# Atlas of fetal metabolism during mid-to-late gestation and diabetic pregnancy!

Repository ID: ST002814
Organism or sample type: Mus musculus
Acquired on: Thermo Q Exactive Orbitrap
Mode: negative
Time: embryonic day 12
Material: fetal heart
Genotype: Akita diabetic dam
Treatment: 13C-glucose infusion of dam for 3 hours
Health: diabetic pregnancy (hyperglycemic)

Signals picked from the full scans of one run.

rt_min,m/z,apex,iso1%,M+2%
26.41,288.121,1.1e4,-,-
26.41,96.991,7.9e3,-,-
26.47,182.930,3.9e4,-,-
26.47,184.926,1.1e4,-,-
26.58,182.991,9.2e4,-,-
26.58,184.987,3.3e4,-,-
26.58,169.122,1.4e4,-,-
26.58,181.085,8.3e3,-,-
26.58,194.118,8.1e3,-,-
26.64,167.052,2.7e4,-,-
26.64,94.991,1.7e4,-,-
26.64,392.030,8.3e3,-,-
26.64,198.076,8.1e3,-,-
26.70,184.951,2.6e4,-,-
26.70,166.065,1.6e4,-,-
26.70,275.092,8.3e3,-,-
26.76,182.934,9.8e4,-,-
26.76,184.931,3.1e4,-,-
26.81,166.047,1.8e4,-,-
26.81,290.901,8.7e3,-,-
26.99,182.926,1.2e4,-,-
26.99,221.117,8.2e3,-,-
27.11,182.936,9.4e4,-,-
27.11,166.078,2.8e4,-,-
27.16,162.959,1.2e4,-,-
27.22,184.989,3.1e4,-,-
27.34,182.897,7.0e4,-,-
27.45,182.995,3.3e4,-,-
27.45,184.937,2.6e4,-,-
27.45,291.032,8.6e3,-,-
27.51,167.052,2.5e4,-,-
27.51,166.065,1.7e4,-,-
27.62,182.992,7.3e4,-,-
27.68,182.898,5.4e4,-,-
27.68,162.959,1.1e4,-,-
